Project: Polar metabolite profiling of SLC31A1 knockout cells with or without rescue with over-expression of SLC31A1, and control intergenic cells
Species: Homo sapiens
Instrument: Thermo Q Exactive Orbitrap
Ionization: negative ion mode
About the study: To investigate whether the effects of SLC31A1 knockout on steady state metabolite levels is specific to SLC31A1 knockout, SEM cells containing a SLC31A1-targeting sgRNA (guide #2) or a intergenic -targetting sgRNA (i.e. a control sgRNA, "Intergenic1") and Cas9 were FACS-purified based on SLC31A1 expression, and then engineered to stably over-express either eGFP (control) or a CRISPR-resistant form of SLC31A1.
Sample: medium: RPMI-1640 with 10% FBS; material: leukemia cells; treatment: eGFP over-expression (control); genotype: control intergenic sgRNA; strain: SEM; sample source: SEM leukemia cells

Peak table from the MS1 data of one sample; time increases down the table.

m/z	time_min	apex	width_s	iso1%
116.983	12.84	3.2e6	5	-
275.013	12.84	3.0e6	4	13
116.929	12.84	2.8e6	5	-
172.958	12.84	2.8e6	5	-
426.938	12.84	2.7e6	5	15
195.906	12.84	2.0e6	5	-
362.993	12.84	1.9e6	4	19
152.989	12.84	1.9e6	5	-
273.883	12.84	1.4e6	5	-
245.971	12.84	1.2e6	4	7
350.861	12.84	9.2e5	5	-
245.039	12.84	8.2e5	4	15
293.176	12.84	7.5e5	6	27
274.881	12.84	7.1e5	5	-
372.971	12.84	6.9e5	5	3
185.987	12.84	6.7e5	31	-
289.020	12.84	5.7e5	5	15
360.971	12.84	5.6e5	6	3
297.912	12.92	3.1e6	3	-
297.912	13.02	8.9e5	5	-
106.996	13.03	4.4e6	7	-
155.000	13.03	3.1e6	16	-
123.999	13.03	2.9e6	7	-
80.965	13.03	2.6e6	8	-
189.004	13.05	1.9e6	10	8
117.986	13.05	1.7e6	15	-
88.988	13.11	7.5e5	18	-
543.953	13.14	2.0e6	6	27
255.233	13.14	8.4e5	8	-
245.039	13.14	7.7e5	10	12
512.956	13.14	6.9e5	20	-
265.020	13.14	6.6e5	9	10
154.014	13.14	6.5e5	24	-
271.473	13.14	5.9e5	14	31
256.955	13.14	5.8e5	8	-
116.929	13.16	1.7e6	15	-
275.013	13.18	2.0e6	8	-
182.010	13.19	4.3e6	145	8
138.020	13.19	3.5e6	18	6
247.010	13.19	2.6e6	8	9
169.992	13.19	2.3e6	29	-
200.998	13.19	1.6e6	28	-
193.008	13.19	1.5e6	23	-
105.019	13.19	1.4e6	16	-
122.025	13.19	1.2e6	29	-
179.056	13.19	8.4e5	29	-
137.036	13.19	7.5e5	28	-
169.008	13.19	7.1e5	23	-
197.003	13.19	6.3e5	28	-
128.035	13.22	4.9e6	29	6
172.958	13.22	3.7e6	16	-
306.986	13.22	2.5e6	8	-
161.036	13.22	1.3e6	29	-
136.040	13.22	1.1e6	20	8
166.015	13.22	1.0e6	21	-
135.030	13.22	9.0e5	23	-
134.047	13.22	8.3e5	23	-
172.918	13.22	6.1e5	16	-
100.934	13.22	6.0e5	18	-
95.980	13.24	3.6e6	18	14
105.989	13.24	1.5e6	7	-
96.970	13.24	7.9e5	18	-
118.987	13.24	7.0e5	18	-
138.988	13.24	6.8e5	8	-
100.986	13.24	6.5e5	18	-
84.009	13.24	5.6e5	18	-
543.953	13.30	6.5e5	5	-
333.019	13.30	5.9e5	11	-
494.891	13.32	7.4e5	7	-
168.012	13.35	1.2e6	28	-
109.041	13.35	8.2e5	21	-
111.020	13.35	7.4e5	25	-
122.036	13.35	6.0e5	7	-
125.036	13.35	5.7e5	7	-
112.004	13.35	5.6e5	7	-
275.013	13.38	3.9e6	7	-
362.994	13.38	3.0e6	7	-
458.910	13.38	6.1e5	8	20
273.883	13.44	2.9e6	3	-
426.938	13.44	2.6e6	11	-
306.986	13.44	2.0e6	12	-
282.994	13.44	1.4e6	3	-
274.881	13.44	1.2e6	3	-
231.015	13.44	8.9e5	3	17
159.030	13.44	8.6e5	10	-
245.039	13.44	7.7e5	4	-
270.889	13.44	7.0e5	3	-
247.010	13.44	6.0e5	3	-
76.970	13.52	4.9e6	6	-
172.958	13.52	4.0e6	8	-
138.020	13.52	3.1e6	10	-
80.965	13.52	2.2e6	6	-
192.911	13.52	1.8e6	6	-
123.999	13.52	1.7e6	8	-
155.000	13.52	1.5e6	8	-
154.947	13.52	1.5e6	28	-
196.904	13.52	1.5e6	6	-
282.994	13.52	1.3e6	6	-
105.019	13.52	1.2e6	8	-
247.010	13.52	1.1e6	6	9
